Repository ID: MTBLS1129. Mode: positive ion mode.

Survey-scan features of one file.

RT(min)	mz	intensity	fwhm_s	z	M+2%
2.42	272.933	8.8e3	3	-	-
2.42	442.560	2.6e3	2	-	-
2.43	186.035	2.8e3	129	-	-
2.43	475.915	6.0e3	2	-	-
2.43	321.131	4.0e3	2	-	-
2.43	477.220	3.5e3	2	3	-
2.43	423.746	3.2e3	2	2	-
2.44	302.927	3.4e3	178	-	-
2.44	300.199	3.2e3	2	-	-
2.44	476.585	2.1e3	2	-	-
2.44	144.999	2.7e3	2	-	-
2.45	307.905	2.7e3	3	-	-
2.45	393.881	2.0e3	3	-	-
2.45	257.975	7.1e3	6	-	-
2.46	458.885	9.2e3	1	-	-
2.46	471.200	7.7e3	2	-	-
2.46	687.320	5.9e3	1	1	-
2.46	480.273	4.6e3	2	-	-
2.46	480.615	4.1e3	2	3	-
2.46	147.037	3.7e3	9	-	-
2.46	225.109	2.7e3	3	-	-
2.46	452.878	2.4e3	2	-	-
2.46	216.953	2.0e3	5	-	-
2.46	70.013	6.6e3	132	-	-
2.46	218.974	5.2e3	5	-	-
2.46	301.120	4.5e3	3	-	-
2.46	124.042	2.5e3	25	-	-
2.47	89.507	4.2e3	111	-	-
2.47	341.112	2.3e3	3	-	-
2.48	458.918	1.1e4	2	3	-
2.48	461.248	3.0e3	2	3	-
2.48	220.023	3.0e3	10	-	-
2.48	474.238	2.2e3	3	3	-
2.49	370.209	5.7e3	2	-	-
2.49	554.808	3.7e3	3	2	-
2.49	255.010	3.4e3	6	-	-
2.49	145.005	3.0e3	2	-	-
2.49	382.856	2.2e3	2	-	-
2.49	220.166	2.3e3	2	-	-
2.50	379.714	5.1e3	2	-	-
2.50	490.776	3.8e3	2	-	-
2.50	520.243	3.6e3	2	3	-
2.50	282.903	3.3e3	4	-	-
2.51	356.057	2.2e3	56	-	-
2.51	445.244	6.0e3	2	3	-
2.51	230.141	2.6e3	6	-	-
2.51	502.280	2.1e3	3	-	-
2.52	231.907	9.6e3	27	-	-
2.52	280.094	8.5e3	1	-	-
2.52	100.111	7.6e3	2	-	-
2.52	77.038	7.4e3	1	-	-
2.52	192.942	6.7e3	2	-	-
2.52	275.983	2.5e3	6	-	-
2.52	223.095	2.4e3	5	-	-
2.52	216.949	2.2e3	5	-	-
2.52	272.933	9.8e3	8	-	-
2.52	256.954	3.4e3	5	-	-
2.52	391.554	3.3e3	2	3	-
2.52	241.976	3.3e3	2	-	-
2.52	585.371	3.1e3	2	1	-
2.52	307.907	3.0e3	15	-	-
2.52	299.894	2.0e3	16	-	-
2.53	339.067	3.0e3	53	-	-
2.53	523.232	4.9e3	2	3	-
2.53	392.930	4.9e3	2	-	-
2.53	392.675	4.6e3	2	2	-
2.53	765.366	3.9e3	3	2	-
2.54	171.993	2.1e3	3	-	-
2.54	396.875	4.3e3	2	-	-
2.54	195.087	3.8e3	2	-	-
2.54	145.001	2.8e3	3	-	-
2.55	169.045	5.5e3	147	-	-
2.55	236.073	5.2e3	2	-	-
2.55	145.005	3.1e3	4	-	-
2.55	416.221	2.3e3	2	3	-
2.56	130.159	5.4e3	8	-	-
2.56	147.036	3.9e3	10	-	-
2.56	282.903	3.2e3	3	-	-
2.57	424.905	2.9e3	2	-	-
2.57	171.990	2.2e3	3	-	-
2.57	274.968	3.5e3	6	-	-
2.57	463.913	2.9e3	2	3	-
2.57	220.166	2.2e3	4	-	-
2.58	245.917	2.9e3	23	-	-
2.59	344.879	2.5e3	4	-	-
2.59	289.125	2.4e3	3	-	-
2.59	257.979	6.2e3	5	-	-
2.59	236.070	5.0e3	4	-	-
2.59	230.889	2.5e3	8	-	-
2.59	363.160	2.5e3	3	-	-
2.59	221.020	2.1e3	3	-	-
2.59	407.899	2.0e3	1	-	-
2.60	709.646	4.5e3	2	1	-
2.60	271.916	2.4e3	4	-	-
2.60	385.141	2.3e3	2	-	-
2.60	827.924	1.1e4	2	3	-
2.60	710.507	4.4e3	3	-	-
2.60	827.754	4.1e3	2	1	-
2.60	834.411	3.8e3	2	3	-
2.60	394.855	3.6e3	3	-	-
